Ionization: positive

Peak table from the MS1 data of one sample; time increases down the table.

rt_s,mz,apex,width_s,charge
362,599.134,2.5e1,3,-
362,115.967,1.2e1,4,-
363,775.214,5.6e1,5,1
363,631.164,4.2e1,4,-
363,808.324,1.4e1,4,-
363,641.194,1.0e1,4,-
363,111.986,1.6e1,10,-
364,827.271,2.2e1,5,-
364,201.012,2.0e1,3,-
364,209.081,1.1e1,7,-
364,142.965,9.1e0,6,-
365,589.188,1.5e1,5,-
365,761.210,3.4e1,4,-
365,528.286,1.5e1,3,-
366,1123.256,1.6e1,7,-
366,672.202,2.9e1,4,-
366,186.959,2.5e1,7,-
367,331.088,4.5e1,6,-
367,570.341,3.7e1,5,-
367,110.024,1.5e1,3,-
368,509.145,1.3e1,4,-
369,211.139,2.5e1,7,-
369,130.973,3.9e1,7,-
370,1461.566,1.8e1,5,-
370,102.020,8.7e0,6,-
370,128.955,4.1e1,40,-
370,158.004,1.1e1,7,-
371,201.007,2.0e1,3,-
372,797.255,2.2e1,5,-
372,130.968,4.3e1,7,-
372,796.269,2.9e1,5,-
373,659.200,3.7e1,4,-
373,823.349,2.9e1,5,1
373,112.019,2.3e1,19,-
374,269.187,1.5e1,5,-
375,111.021,5.0e1,58,-
376,509.149,4.0e1,5,-
376,711.197,1.5e1,4,-
377,114.976,1.0e1,3,-
377,473.238,9.1e0,3,-
377,806.326,3.9e1,4,-
377,422.280,3.5e1,4,-
378,714.291,5.0e1,4,-
378,197.159,4.9e1,4,-
378,215.169,2.9e1,2,-
378,432.144,1.6e1,4,-
378,445.297,1.1e1,3,-
378,161.135,5.2e1,5,-
378,257.230,3.3e1,5,-
378,111.985,1.8e1,4,-
378,510.160,1.0e1,4,-
379,186.962,2.4e1,7,-
379,158.009,1.6e1,3,-
379,169.979,1.1e1,11,-
381,482.325,2.3e1,3,-
381,670.188,1.9e1,3,-
381,130.969,3.6e1,6,-
381,186.957,2.3e1,4,-
381,182.988,1.8e1,6,-
381,100.512,1.0e1,5,-
382,478.145,2.4e1,4,-
382,102.093,2.3e1,29,-
383,659.114,2.2e1,4,-
383,807.694,1.7e1,3,-
383,810.284,5.7e1,5,-
383,556.167,5.6e1,4,-
383,281.229,4.4e1,5,-
383,1579.436,3.7e1,4,1
383,130.971,3.3e1,15,-
383,866.307,1.8e1,5,-
383,110.020,1.5e1,8,-
383,409.105,1.2e1,4,-
384,743.218,2.0e1,5,-
385,255.219,4.3e1,3,-
385,879.186,1.6e1,3,-
387,730.197,2.1e1,3,-
387,729.209,5.6e1,6,-
387,111.982,1.5e1,8,-
388,166.088,2.1e1,4,-
388,895.246,1.1e1,4,-
389,112.016,2.2e1,4,-
389,110.022,2.0e1,4,-
389,201.010,1.9e1,9,-
390,182.981,2.4e1,4,-
390,185.987,1.4e1,9,-
390,184.988,1.1e1,4,-
391,159.968,1.2e1,4,-
391,158.005,9.1e0,6,-
391,100.512,1.8e1,6,-
392,779.239,1.5e1,5,-
393,110.019,1.7e1,18,-
393,241.886,1.1e1,5,-
394,201.013,1.9e1,4,-
394,894.150,9.1e0,5,-
395,128.954,4.8e1,7,1
396,186.963,3.1e1,17,-
396,531.303,1.8e1,5,-
396,115.967,1.5e1,8,-
396,185.995,1.0e1,4,-
396,114.970,1.0e1,4,-
396,143.960,9.1e0,8,-
396,567.318,3.5e1,7,-
396,182.984,1.9e1,6,-
396,730.377,1.4e1,7,-
396,139.963,1.0e1,8,-
397,130.970,4.1e1,22,-
397,513.295,1.4e1,5,-
398,201.010,1.8e1,4,-
399,128.956,4.8e1,35,-
399,301.259,2.1e1,8,-
401,111.984,1.7e1,14,-
401,114.973,1.2e1,6,-
401,169.984,9.1e0,4,-
402,185.988,1.0e1,5,-
402,182.988,1.8e1,6,-
404,149.955,9.7e0,4,-
405,159.977,9.6e0,6,-
405,155.007,3.0e1,4,-
406,285.179,2.3e1,6,-
406,112.966,1.4e1,4,-
408,112.017,2.4e1,10,-
408,100.511,1.5e1,15,-
409,112.960,1.4e1,5,-
410,114.976,9.5e0,5,-
410,145.934,1.2e1,10,-
411,111.523,9.1e0,7,-
412,112.018,2.6e1,12,-
414,155.001,2.7e1,6,-
414,102.094,2.4e1,13,-
415,130.972,3.8e1,7,-
415,130.969,3.9e1,23,-
416,201.013,2.6e1,4,-
416,110.021,2.0e1,17,-
416,112.965,1.2e1,5,-
417,356.103,9.1e0,4,-
417,115.964,1.5e1,3,-
418,102.097,1.7e1,6,-
418,509.136,1.2e1,6,-
418,315.235,1.1e1,8,-
419,497.145,4.6e1,5,-
421,545.279,1.0e1,3,-
422,100.511,1.6e1,5,-
422,329.071,9.1e0,4,-
423,201.017,1.9e1,5,-
423,186.962,2.7e1,12,-
423,169.979,1.2e1,4,-
423,139.987,9.3e0,5,-
424,601.333,1.6e1,3,-
426,115.968,1.8e1,14,-
426,301.064,1.3e1,7,-
427,732.307,8.6e0,4,-
427,346.263,5.1e1,6,-
427,681.424,5.0e1,3,-
427,603.433,3.4e1,4,-
427,712.212,3.2e1,4,-
427,529.149,1.5e1,3,-
427,595.276,1.4e1,5,-
428,213.152,5.1e1,3,-
428,360.282,4.9e1,3,-
428,159.122,4.8e1,3,1
428,367.187,4.3e1,2,-
428,307.086,4.2e1,3,-
428,267.071,2.7e1,6,-
428,1091.500,2.4e1,4,-
428,257.194,5.1e1,6,-
428,235.173,3.2e1,5,-
428,387.156,2.9e1,4,-
428,171.110,1.9e1,3,-
428,167.144,1.5e1,6,-
428,308.095,1.4e1,4,-
428,328.255,1.2e1,5,-
429,257.197,4.8e1,7,-
429,201.013,2.4e1,3,-
429,375.302,1.4e1,4,-
429,223.137,1.4e1,4,-
430,295.231,1.5e1,4,-
430,391.147,1.0e1,7,-
430,557.175,3.1e1,7,-
431,497.151,3.7e1,7,-
431,297.225,3.3e1,6,-
431,117.960,9.1e0,4,-
431,362.154,9.1e0,5,-
431,385.157,4.2e1,4,-
431,159.969,1.3e1,4,-
431,169.981,1.1e1,6,-
432,661.287,4.7e1,4,-
432,360.276,3.4e1,6,-
432,692.353,1.2e1,3,-
433,307.090,3.0e1,4,-
433,267.068,1.3e1,3,-
434,211.140,1.0e1,4,-
434,186.963,2.9e1,9,-
434,145.937,1.6e1,5,-
435,112.019,2.6e1,9,-
436,115.969,1.6e1,16,-
437,112.961,1.2e1,8,-
437,128.957,4.1e1,10,-
438,111.521,1.0e1,8,-
439,102.093,2.7e1,11,-
440,158.009,1.1e1,9,-
